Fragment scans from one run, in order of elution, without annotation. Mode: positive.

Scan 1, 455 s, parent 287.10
mzs <- c(98.9019, 160.8653, 162.8328, 176.9885, 183.9793, 186.8300, 188.8708, 203.0468, 215.0568, 217.0865, 222.8416, 224.8072, 227.0444, 228.9835, 240.9887, 242.9974, 244.9041, 250.8985, 259.1292, 269.0343, 269.9295, 272.0240)
intensities <- c(6, 17, 12, 5, 14, 25, 11, 3, 3, 3, 44, 100, 4, 3, 10, 4, 3, 6, 9, 35, 14, 3)

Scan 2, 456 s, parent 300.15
mzs <- c(144.9714, 169.9457, 171.9993, 185.9678, 210.9623, 212.0463, 226.0800, 234.1056, 235.8737, 236.9973, 238.1021, 240.0236, 253.9254, 255.1261, 257.1382, 258.0189, 263.9326, 265.0759, 267.9733, 272.0466, 281.9828, 282.9138)
intensities <- c(6, 11, 4, 4, 13, 4, 5, 12, 5, 17, 5, 6, 24, 7, 5, 5, 30, 13, 17, 10, 100, 48)

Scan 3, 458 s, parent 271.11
mzs <- c(128.9776, 147.9808, 156.9202, 172.1894, 181.9174, 183.1024, 185.1397, 197.0561, 201.0858, 207.1089, 208.9484, 211.0844, 224.9416, 226.0852, 227.1656, 229.0499, 235.0062, 238.8836, 243.1482, 252.9699, 253.9841, 256.0205)
intensities <- c(8, 4, 34, 3, 6, 4, 3, 2, 3, 5, 88, 5, 100, 13, 7, 15, 5, 3, 11, 95, 7, 7)

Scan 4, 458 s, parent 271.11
mzs <- c(51.0688, 107.9442, 208.0746, 209.0303, 209.0835, 225.1017, 250.1658, 253.0699, 261.7154)
intensities <- c(10, 12, 13, 10, 87, 100, 11, 12, 11)

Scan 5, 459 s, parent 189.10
mzs <- c(89.9071, 90.9866, 102.0653, 104.9072, 107.0077, 108.9382, 111.1091, 114.9926, 118.9894, 126.9293, 128.9044, 130.9801, 133.0347, 143.0202, 144.9464, 146.0734, 147.0132, 156.8865, 160.9628, 170.9493, 171.9175, 174.0059)
intensities <- c(3, 7, 3, 32, 5, 4, 6, 6, 3, 7, 45, 15, 20, 26, 15, 9, 31, 4, 69, 100, 9, 3)

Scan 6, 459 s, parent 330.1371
mzs <- c(231.0482, 239.0776, 255.0749, 259.1367, 269.1959, 270.9353, 272.0655, 273.0316, 275.1046, 282.9416, 284.9821, 286.0998, 287.0994, 289.1040, 295.0774, 295.8601, 298.3648, 298.9991, 303.0464, 312.9554, 313.9653, 316.1804)
intensities <- c(4, 2, 4, 4, 3, 10, 4, 17, 5, 3, 18, 3, 6, 5, 14, 5, 2, 8, 5, 100, 8, 5)

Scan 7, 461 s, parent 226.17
mzs <- c(106.9959, 126.0861, 131.0079, 136.9439, 141.8644, 148.1169, 152.8846, 163.0986, 166.0206, 167.7921, 169.8981, 178.0150, 179.9801, 182.1016, 182.8650, 183.9798, 190.9489, 198.0386, 207.8922, 209.0173, 209.8497, 211.1497)
intensities <- c(3, 5, 3, 7, 14, 3, 3, 4, 4, 3, 98, 3, 54, 4, 3, 83, 6, 12, 100, 24, 8, 5)

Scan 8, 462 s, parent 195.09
mzs <- c(88.9831, 122.9592, 124.9327, 132.9249, 134.8982, 136.1241, 136.8619, 137.9200, 138.9259, 148.8688, 150.9598, 152.1162, 152.8255, 159.0246, 162.9622, 164.9725, 166.0643, 167.0110, 168.0830, 176.9263, 178.0724, 179.8853)
intensities <- c(10, 4, 13, 18, 16, 6, 6, 32, 7, 17, 7, 3, 19, 6, 15, 5, 5, 12, 3, 100, 13, 4)

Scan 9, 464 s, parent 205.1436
mzs <- c(72.0467, 88.9402, 104.8578, 108.9091, 119.1550, 123.0715, 129.0288, 131.9781, 133.0214, 137.0385, 144.9011, 146.9410, 149.0228, 151.0210, 160.9502, 165.0154, 170.8255, 174.9195, 176.9172, 179.0084, 188.9568, 192.1475)
intensities <- c(6, 3, 13, 3, 3, 5, 15, 3, 8, 7, 5, 6, 14, 15, 16, 19, 5, 7, 10, 11, 100, 3)

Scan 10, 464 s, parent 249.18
mzs <- c(123.0260, 146.9258, 149.0963, 162.0431, 165.0658, 172.9515, 174.9625, 179.0701, 185.1663, 187.0981, 189.1319, 192.9269, 202.9653, 205.0847, 206.9303, 213.1103, 214.0286, 216.9734, 221.0830, 230.9305, 231.9170, 234.0407)
intensities <- c(3, 4, 3, 3, 3, 5, 8, 6, 6, 3, 7, 12, 18, 3, 7, 4, 5, 8, 13, 100, 35, 8)

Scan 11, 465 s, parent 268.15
mzs <- c(101.9776, 115.8772, 158.9874, 161.9917, 174.9046, 178.0032, 191.0223, 192.9039, 193.8487, 204.1395, 209.0393, 222.1422, 226.0461, 232.0300, 232.9968, 236.0107, 237.0840, 239.9641, 250.0170, 251.0078, 253.0658)
intensities <- c(9, 6, 3, 2, 2, 3, 3, 90, 3, 3, 3, 12, 4, 7, 14, 6, 5, 11, 67, 100, 3)

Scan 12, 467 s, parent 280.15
mzs <- c(142.9923, 211.9807, 234.0278, 244.0169, 244.8537, 247.9652, 249.0678, 251.9903, 262.0337, 262.8129)
intensities <- c(4, 4, 3, 3, 18, 12, 2, 5, 20, 100)

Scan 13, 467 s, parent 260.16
mzs <- c(98.0258, 140.0976, 161.9790, 168.1913, 168.8764, 175.0127, 190.0302, 191.1208, 199.9414, 202.0390, 203.9784, 213.8624, 216.0377, 217.1200, 218.0496, 224.0730, 228.0940, 232.0826, 242.0855, 243.0242, 245.0679, 250.7656)
intensities <- c(5, 4, 3, 3, 7, 6, 8, 5, 6, 5, 10, 18, 11, 11, 100, 6, 10, 9, 83, 13, 7, 3)

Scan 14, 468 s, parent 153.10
mzs <- c(66.9551, 68.9137, 70.9487, 80.9469, 83.9580, 92.9676, 95.0119, 96.9620, 104.8916, 107.0175, 108.1193, 109.0232, 109.9564, 111.1311, 118.1159, 120.9169, 125.0075, 135.0139, 135.9620)
intensities <- c(3, 5, 10, 4, 19, 23, 10, 14, 3, 29, 3, 54, 2, 13, 7, 11, 27, 100, 22)

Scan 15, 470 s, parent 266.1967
mzs <- c(101.9592, 139.0748, 144.9483, 183.0366, 186.1104, 193.0077, 193.9954, 203.9986, 206.0597, 221.9367, 223.1203, 224.9887, 226.0743, 231.8594, 232.9205, 235.7717, 237.9934, 238.9771, 240.0745, 249.9944, 250.9480, 253.0001)
intensities <- c(22, 5, 5, 3, 3, 41, 19, 7, 5, 19, 5, 3, 21, 9, 14, 5, 5, 3, 14, 100, 68, 9)

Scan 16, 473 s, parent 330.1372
mzs <- c(161.0177, 222.9873, 224.8461, 226.8114, 232.0640, 243.1452, 245.0911, 255.0156, 257.0686, 259.0474, 266.9967, 271.1679, 273.0197, 285.1312, 287.1461, 289.1223, 294.9892, 295.7535, 298.9890, 303.0375, 313.0497, 313.9257)
intensities <- c(7, 4, 7, 3, 3, 10, 3, 3, 3, 3, 7, 9, 7, 18, 8, 5, 15, 4, 11, 4, 100, 18)

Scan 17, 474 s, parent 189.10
mzs <- c(90.0205, 104.9831, 106.0058, 112.9831, 115.0121, 119.0825, 119.8687, 130.9927, 132.8858, 134.8754, 141.0342, 142.9001, 144.0087, 145.0227, 145.9595, 147.0189, 147.9495, 157.0322, 160.9725, 170.9402, 171.8871, 174.0482)
intensities <- c(4, 9, 4, 6, 25, 10, 4, 12, 30, 3, 3, 22, 4, 19, 15, 43, 5, 13, 99, 100, 11, 14)

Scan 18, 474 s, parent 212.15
mzs <- c(82.9833, 100.0169, 104.8956, 106.0240, 123.8999, 125.8953, 133.9319, 165.9541, 166.9549, 167.9986, 169.9525, 175.9970, 179.9871, 183.8229, 193.9909, 194.9599, 196.9832)
intensities <- c(2, 5, 3, 24, 5, 52, 100, 11, 33, 3, 41, 2, 3, 4, 57, 12, 5)

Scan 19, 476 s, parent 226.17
mzs <- c(84.0336, 124.0491, 124.9531, 142.0143, 152.0785, 153.1379, 154.0383, 157.9426, 161.9021, 162.8626, 165.0417, 165.9855, 169.9529, 180.0059, 183.9867, 191.1113, 194.0514, 197.9727, 206.0896, 207.8996, 208.9836, 211.0715)
intensities <- c(3, 4, 4, 14, 4, 6, 4, 19, 3, 4, 3, 6, 90, 81, 100, 15, 9, 14, 3, 100, 29, 7)

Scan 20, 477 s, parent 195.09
mzs <- c(96.0744, 118.9805, 121.0328, 122.9660, 124.9340, 126.9496, 132.9843, 135.0232, 136.9882, 138.0089, 138.8854, 149.0320, 151.0636, 152.0833, 152.8834, 158.8133, 162.9781, 164.9273, 167.0087, 177.0195, 178.0303, 180.0878)
intensities <- c(3, 3, 3, 9, 41, 2, 29, 17, 14, 58, 24, 30, 10, 17, 91, 7, 13, 3, 28, 100, 17, 10)

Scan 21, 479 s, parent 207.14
mzs <- c(71.9708, 104.9815, 108.9665, 122.9521, 128.9067, 131.9201, 132.9013, 136.1183, 136.9793, 144.9080, 147.0164, 149.0235, 150.9168, 160.9531, 163.0045, 164.9931, 171.1290, 174.9232, 178.9841, 188.9243, 190.0053, 191.9892)
intensities <- c(11, 13, 5, 8, 27, 8, 14, 6, 8, 9, 29, 18, 36, 36, 12, 50, 16, 25, 35, 100, 6, 21)

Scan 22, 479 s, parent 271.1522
mzs <- c(148.0767, 170.9916, 171.8495, 177.9370, 186.0584, 198.9025, 202.1542, 212.2090, 213.1815, 213.9760, 215.1416, 226.0126, 228.1545, 229.0065, 229.9588, 237.0690, 239.8895, 242.9847, 244.0936, 254.0902, 255.1001, 256.9609)
intensities <- c(5, 8, 6, 18, 39, 23, 8, 9, 5, 6, 12, 22, 11, 12, 63, 6, 8, 6, 31, 100, 12, 5)

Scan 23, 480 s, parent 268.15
mzs <- c(101.9891, 116.0095, 159.0229, 162.0373, 184.8987, 189.9074, 191.0827, 193.0065, 193.9617, 204.1228, 220.0136, 222.0296, 223.9792, 225.8650, 231.9705, 232.8510, 236.1290, 237.0479, 240.0108, 249.9121, 250.9424, 252.8485)
intensities <- c(33, 12, 7, 8, 6, 8, 6, 17, 21, 21, 6, 33, 15, 8, 9, 12, 7, 14, 11, 100, 64, 7)

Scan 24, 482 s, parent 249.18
mzs <- c(108.9462, 135.0917, 146.9052, 148.9016, 161.0972, 173.0521, 174.9912, 177.0347, 185.9622, 187.1911, 188.9736, 192.9067, 201.8891, 202.9179, 205.1196, 207.0563, 215.8035, 217.1156, 220.9370, 230.9501, 231.9929, 233.9312)
intensities <- c(4, 4, 2, 2, 7, 3, 6, 6, 3, 3, 14, 5, 2, 30, 6, 8, 3, 5, 8, 100, 5, 7)

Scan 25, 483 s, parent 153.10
mzs <- c(68.9440, 83.0482, 83.9348, 92.8772, 94.8948, 95.8759, 96.9132, 104.9422, 106.8495, 109.0288, 110.9237, 121.0594, 125.0742, 134.9565, 135.9544, 138.8808)
intensities <- c(5, 6, 5, 16, 15, 3, 7, 2, 21, 20, 7, 38, 21, 100, 49, 5)

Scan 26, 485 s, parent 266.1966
mzs <- c(101.9147, 115.9611, 181.9722, 191.0431, 195.9028, 203.9633, 207.9504, 210.0576, 211.7821, 214.1083, 221.7963, 222.8690, 224.0801, 225.8964, 231.9893, 232.8893, 235.9164, 237.1122, 240.0331, 250.0667, 250.9841, 253.1217)
intensities <- c(15, 6, 4, 6, 6, 4, 4, 5, 7, 4, 10, 6, 10, 11, 15, 14, 9, 8, 15, 100, 83, 7)

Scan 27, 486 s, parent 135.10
mzs <- c(68.9529, 88.8607, 89.9057, 93.0403, 102.9547, 106.9758, 117.9778)
intensities <- c(4, 8, 18, 35, 20, 100, 28)

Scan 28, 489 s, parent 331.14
mzs <- c(161.0215, 192.9251, 207.0979, 252.9942, 255.0262, 257.2021, 267.1214, 271.1823, 273.1252, 275.2727, 285.0942, 286.1991, 287.0586, 289.1829, 295.0423, 295.9517, 299.0321, 303.0974, 312.9665, 313.9878, 316.1454, 322.0459)
intensities <- c(5, 3, 4, 6, 3, 6, 8, 4, 8, 2, 21, 2, 6, 3, 14, 8, 15, 5, 100, 14, 3, 8)

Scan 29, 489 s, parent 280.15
mzs <- c(146.8715, 188.0040, 192.0922, 202.0200, 209.8777, 211.9622, 216.0868, 220.0696, 221.0928, 221.9460, 231.1135, 233.9871, 236.0212, 238.0765, 238.9619, 244.1619, 245.0462, 248.0372, 252.0351, 262.0574, 262.9807, 265.0978)
intensities <- c(8, 12, 10, 10, 8, 8, 45, 14, 11, 17, 11, 20, 19, 16, 36, 10, 8, 53, 21, 100, 89, 15)

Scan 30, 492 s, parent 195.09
mzs <- c(88.9246, 98.9062, 106.9116, 116.9744, 119.0211, 123.0548, 124.9105, 132.9819, 134.9450, 135.9795, 136.9178, 137.8760, 139.0968, 148.8876, 151.1057, 152.9940, 158.9402, 162.9392, 164.9763, 166.9757, 177.0643, 178.1165)
intensities <- c(5, 5, 4, 3, 6, 4, 4, 9, 15, 4, 15, 41, 6, 14, 6, 57, 8, 14, 4, 10, 100, 3)

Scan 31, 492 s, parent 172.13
mzs <- c(72.9921, 90.0090, 99.9290, 108.8468, 112.9812, 114.0599, 124.0423, 126.0513, 126.9475, 127.9154, 137.0034, 138.9672, 139.8192, 140.9530, 144.0676, 153.9136, 154.8781)
intensities <- c(2, 9, 2, 3, 3, 2, 3, 10, 4, 28, 8, 2, 100, 3, 4, 58, 54)

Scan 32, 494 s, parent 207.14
mzs <- c(71.9124, 118.9353, 122.9548, 129.0652, 132.9102, 134.9866, 137.0071, 145.1033, 146.9948, 148.9664, 150.8916, 158.9496, 160.9819, 162.1531, 162.9118, 165.0818, 170.9968, 174.9145, 176.8802, 178.9163, 188.9238, 191.9320)
intensities <- c(11, 4, 5, 10, 19, 7, 8, 7, 15, 13, 29, 45, 20, 6, 5, 22, 6, 15, 10, 20, 100, 6)

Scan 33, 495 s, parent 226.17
mzs <- c(141.8339, 169.8643, 179.9174, 184.0182, 191.0839, 207.8217, 208.9374)
intensities <- c(2, 12, 19, 9, 2, 100, 5)

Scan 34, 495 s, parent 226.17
mzs <- c(74.9905, 78.0205, 94.0566, 114.9167, 115.9066, 118.9423, 124.0757, 125.0976, 127.0436, 136.0211, 142.0721, 163.0529, 166.9861, 170.1036, 179.9935, 184.1184)
intensities <- c(5, 5, 4, 5, 4, 4, 9, 4, 6, 18, 10, 4, 13, 8, 100, 6)

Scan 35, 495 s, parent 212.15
mzs <- c(123.9044, 125.9330, 128.0768, 133.8344, 137.9724, 138.9939, 141.9321, 151.9787, 154.0403, 155.9631, 166.0719, 166.9074, 167.9194, 169.9341, 176.9131, 180.0796, 182.8881, 183.9362, 184.9975, 193.9706, 194.9577, 196.9735)
intensities <- c(13, 18, 3, 22, 4, 6, 5, 9, 6, 4, 16, 13, 4, 72, 4, 5, 4, 16, 3, 100, 13, 5)

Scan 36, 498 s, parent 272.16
mzs <- c(147.0661, 185.0712, 186.1939, 197.0575, 197.8510, 199.0259, 200.9918, 202.0765, 211.9976, 213.0333, 213.9556, 226.0102, 227.0362, 227.9378, 229.9712, 235.9448, 236.9297, 240.1013, 244.0234, 253.8881, 255.1014, 256.9341)
intensities <- c(20, 9, 100, 7, 10, 16, 57, 23, 13, 12, 7, 25, 37, 9, 61, 6, 12, 11, 32, 91, 48, 8)

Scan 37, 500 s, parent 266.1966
mzs <- c(116.0405, 126.0173, 149.9583, 182.0386, 182.9684, 191.0295, 204.0086, 207.9207, 210.0791, 212.0143, 221.9822, 224.0665, 225.9789, 232.0543, 233.1255, 236.0316, 236.9337, 238.0101, 240.0999, 249.9599, 250.9633, 253.0780)
intensities <- c(4, 2, 2, 2, 5, 2, 3, 3, 5, 3, 13, 9, 12, 4, 10, 9, 4, 3, 10, 100, 42, 9)

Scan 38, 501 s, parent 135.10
mzs <- c(75.2376, 88.7500, 90.1000, 92.7081, 107.0104, 116.8998)
intensities <- c(23, 2, 14, 13, 100, 5)

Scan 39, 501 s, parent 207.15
mzs <- c(71.9336, 88.8712, 108.8958, 121.0650, 123.0583, 129.0520, 132.9732, 145.0504, 146.9683, 148.9144, 150.9071, 158.9197, 160.9658, 163.0629, 164.9513, 170.9981, 174.8550, 176.8417, 178.9677, 188.9715, 190.0828, 192.0536)
intensities <- c(7, 6, 3, 4, 4, 13, 11, 10, 15, 6, 23, 22, 11, 5, 22, 3, 5, 12, 17, 100, 3, 5)

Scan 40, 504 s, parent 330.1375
mzs <- c(214.8918, 234.9576, 248.9001, 252.9286, 257.0858, 264.0652, 267.2100, 268.9648, 271.0079, 273.0804, 275.1742, 284.9891, 286.1303, 286.9819, 288.0960, 295.0825, 295.9101, 299.0642, 303.0421, 312.9816, 313.8997, 322.0042)
intensities <- c(3, 4, 6, 6, 6, 8, 7, 4, 7, 9, 3, 20, 8, 12, 3, 13, 14, 16, 9, 100, 20, 4)

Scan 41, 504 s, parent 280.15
mzs <- c(142.8433, 144.8731, 146.9669, 160.0114, 169.0773, 186.9618, 201.0397, 209.0366, 211.0816, 216.1225, 220.0174, 223.0647, 233.9682, 235.0181, 235.7359, 238.0699, 245.0138, 247.9784, 252.1199, 261.9478, 263.1014, 264.9890)
intensities <- c(27, 12, 12, 5, 4, 3, 6, 3, 3, 7, 19, 4, 7, 10, 5, 8, 3, 36, 12, 100, 31, 10)

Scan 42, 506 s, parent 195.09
mzs <- c(88.9573, 95.0592, 100.9895, 120.8656, 122.9815, 132.9646, 134.8994, 135.9278, 137.0428, 137.9075, 138.8725, 149.1067, 150.0611, 150.8923, 152.9739, 159.0748, 163.0466, 164.0552, 164.9288, 166.9724, 176.9293, 180.0517)
intensities <- c(16, 3, 4, 6, 4, 18, 18, 4, 11, 29, 10, 17, 13, 8, 25, 10, 39, 4, 6, 31, 100, 6)

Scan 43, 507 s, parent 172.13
mzs <- c(81.0178, 84.0038, 88.8937, 90.0113, 95.0239, 102.0272, 109.0013, 109.9523, 112.9056, 125.9803, 126.9593, 127.9009, 135.9455, 139.8251, 141.1688, 143.9620, 153.8654, 154.9712)
intensities <- c(6, 4, 19, 7, 11, 2, 2, 3, 4, 9, 4, 22, 2, 100, 5, 6, 50, 49)

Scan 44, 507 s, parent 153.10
mzs <- c(68.9852, 79.0091, 81.0193, 82.9241, 92.9983, 94.8652, 96.8865, 104.9995, 108.9814, 110.9897, 120.9114, 124.9303, 134.8746, 135.8473, 138.0526)
intensities <- c(6, 7, 10, 8, 14, 25, 24, 8, 36, 30, 52, 21, 100, 81, 3)

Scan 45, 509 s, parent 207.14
mzs <- c(71.9388, 128.9394, 130.9855, 132.9765, 135.0122, 136.8623, 144.9133, 146.9687, 149.0246, 150.9851, 158.9445, 160.8985, 162.9485, 164.0984, 164.9483, 175.0104, 176.8368, 179.0125, 188.9835, 189.9224, 191.1144, 192.0648)
intensities <- c(14, 10, 3, 19, 3, 6, 7, 17, 4, 26, 8, 25, 4, 5, 26, 9, 8, 21, 100, 6, 3, 6)

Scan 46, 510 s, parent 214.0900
mzs <- c(142.8325, 145.9504, 159.0362, 159.8396, 170.0482, 173.8530, 175.0818, 180.0117, 186.0617, 188.1075, 198.0051, 198.8801, 200.9773)
intensities <- c(2, 3, 3, 14, 4, 100, 4, 2, 3, 6, 17, 11, 13)

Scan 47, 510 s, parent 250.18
mzs <- c(132.8708, 133.9563, 138.1045, 151.8991, 164.0367, 166.1782, 174.0849, 190.1232, 192.0255, 193.0103, 193.9965, 202.1415, 203.0322, 204.0206, 207.9057, 214.2288, 214.9995, 217.9780, 220.0807, 221.9695, 231.9653, 232.9646)
intensities <- c(15, 3, 3, 5, 3, 3, 3, 15, 4, 12, 34, 3, 100, 17, 5, 3, 17, 17, 4, 14, 81, 32)

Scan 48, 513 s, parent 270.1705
mzs <- c(86.9075, 132.9917, 144.9072, 159.0375, 166.0301, 171.0063, 184.9504, 186.0123, 186.9173, 198.9429, 200.9843, 214.0413, 216.0391, 226.1073, 226.9901, 227.9942, 229.0156, 230.1421, 240.1360, 243.9852, 253.9811, 255.0988)
intensities <- c(3, 14, 8, 6, 9, 2, 7, 50, 3, 7, 100, 3, 3, 7, 57, 5, 3, 4, 4, 6, 21, 5)

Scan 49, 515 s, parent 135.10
mzs <- c(78.8759, 89.9572, 92.9191, 99.0392, 106.9949, 116.9167)
intensities <- c(16, 16, 35, 9, 100, 5)

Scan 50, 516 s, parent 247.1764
mzs <- c(104.9017, 119.0432, 133.0487, 146.9249, 151.0655, 156.8940, 165.0258, 172.9485, 174.9432, 178.9663, 184.9597, 188.9574, 191.1142, 192.9880, 203.0089, 205.0010, 207.1130, 213.0295, 217.0547, 221.0437, 230.9119, 231.9106)
intensities <- c(4, 4, 4, 6, 5, 6, 5, 9, 14, 7, 11, 14, 7, 43, 32, 14, 15, 9, 6, 23, 100, 5)

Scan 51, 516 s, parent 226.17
mzs <- c(80.9462, 83.9110, 142.0266, 152.1059, 162.1744, 163.1158, 164.0802, 165.9152, 166.9434, 169.9207, 180.0348, 181.1083, 183.1171, 183.9716, 190.8874, 194.0431, 196.0373, 197.9562, 208.0157, 208.9480, 209.9804, 211.0440)
intensities <- c(6, 3, 8, 2, 3, 4, 2, 8, 5, 100, 32, 5, 8, 65, 10, 11, 3, 9, 71, 28, 3, 6)

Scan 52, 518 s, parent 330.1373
mzs <- c(201.0490, 231.0346, 235.0995, 252.8015, 254.9296, 260.1563, 263.9217, 267.1703, 271.0684, 273.2025, 284.2775, 285.0137, 285.9673, 286.9684, 293.1268, 295.1530, 295.9780, 299.1768, 303.0764, 312.9885, 313.8839, 322.0109)
intensities <- c(4, 4, 3, 6, 4, 5, 5, 8, 5, 5, 4, 28, 14, 11, 3, 10, 34, 12, 7, 88, 100, 17)

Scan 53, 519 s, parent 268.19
mzs <- c(106.9989, 141.9131, 146.9146, 159.1375, 187.0406, 191.1178, 196.0451, 204.1044, 208.0583, 209.0313, 212.1119, 222.0162, 224.0449, 226.0804, 232.8626, 236.0784, 236.8818, 239.1328, 240.1658, 250.0449, 250.9517, 251.7788)
intensities <- c(13, 3, 6, 4, 6, 4, 5, 8, 8, 5, 6, 12, 4, 37, 15, 20, 7, 4, 8, 100, 96, 5)

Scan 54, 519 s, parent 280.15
mzs <- c(116.9194, 117.9465, 120.8373, 133.8704, 134.9619, 135.9748, 145.0430, 145.8812, 190.0668, 195.1189, 208.0141, 220.0028, 221.8935, 234.0229, 235.1990, 238.0140, 244.9785, 247.9856, 252.0537, 261.9874, 262.9431, 264.8267)
intensities <- c(25, 13, 5, 6, 9, 10, 6, 5, 15, 5, 5, 10, 33, 19, 4, 14, 12, 54, 11, 100, 35, 7)

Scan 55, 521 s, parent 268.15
mzs <- c(106.9429, 147.0107, 166.0641, 178.9299, 180.1094, 182.0447, 196.0503, 197.1158, 197.9819, 206.1198, 207.7532, 209.2173, 211.9948, 222.0794, 223.9659, 225.9633, 233.1060, 235.9495, 238.1063, 240.0795, 249.9850, 250.9497)
intensities <- c(18, 12, 5, 6, 4, 7, 4, 4, 4, 4, 7, 4, 10, 12, 5, 22, 9, 24, 6, 20, 100, 91)

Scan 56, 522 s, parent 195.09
mzs <- c(110.9559, 120.9211, 121.9991, 125.0570, 132.9305, 135.0234, 135.9759, 136.9982, 137.8707, 138.9623, 148.9312, 150.0114, 150.9816, 152.8963, 154.0037, 159.0616, 162.9419, 164.9905, 167.0486, 177.0134, 178.1650, 179.8754)
intensities <- c(9, 11, 3, 12, 23, 34, 6, 3, 28, 11, 20, 3, 7, 16, 4, 11, 38, 6, 19, 100, 4, 4)

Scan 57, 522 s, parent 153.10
mzs <- c(59.0653, 69.0479, 82.9986, 83.9255, 95.0128, 96.9923, 106.9760, 109.0422, 109.9713, 110.9260, 116.9208, 120.9912, 124.9657, 134.9101, 135.8991)
intensities <- c(4, 6, 18, 8, 16, 8, 6, 9, 5, 6, 4, 34, 27, 100, 25)

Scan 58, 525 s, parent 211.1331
mzs <- c(86.0117, 87.0662, 111.8859, 112.9887, 118.9610, 125.9345, 128.9489, 133.9954, 148.8194, 151.9524, 152.9631, 163.1202, 166.0513, 168.9469, 169.9428, 176.1444, 180.0590, 183.8739, 184.9271, 193.9860, 194.9777, 196.9874)
intensities <- c(16, 7, 8, 6, 3, 14, 4, 16, 3, 6, 6, 5, 11, 7, 100, 4, 9, 9, 78, 81, 23, 5)

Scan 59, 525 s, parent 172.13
mzs <- c(55.9870, 56.8982, 71.9902, 72.9991, 80.9835, 84.1110, 89.9795, 94.9248, 100.0557, 101.9160, 111.9268, 113.9539, 126.0237, 127.0174, 127.9169, 128.9552, 129.8822, 141.0157, 144.0547, 153.9974, 155.0135, 155.8601)
intensities <- c(5, 6, 8, 3, 8, 10, 27, 8, 6, 3, 46, 22, 16, 9, 42, 33, 80, 3, 12, 100, 64, 3)

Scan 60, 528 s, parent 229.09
mzs <- c(82.9701, 97.0850, 122.9008, 129.0283, 141.0152, 143.9763, 146.9747, 150.9539, 155.0260, 159.0536, 168.9862, 171.1534, 172.9799, 182.9264, 185.1022, 187.0504, 193.0244, 196.9402, 200.9440, 208.8289, 210.9447, 211.9426)
intensities <- c(3, 3, 2, 15, 6, 8, 15, 4, 5, 2, 6, 2, 7, 13, 4, 11, 9, 11, 11, 3, 100, 30)

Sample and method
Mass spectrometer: LTQ Orbitrap XL
Preparation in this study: LC-HRMS/MS on LTQ Orbitrap XL, positive electrospray ionization mode.
Study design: Non-target screening of polar organic contaminants in Swiss wastewater effluent using high resolution MS/MS.
Material: wastewater effluent
Method: positive mode, LTQ Orbitrap XL
Project: Characterising Swiss Wastewater with HR-MS/MS 2014
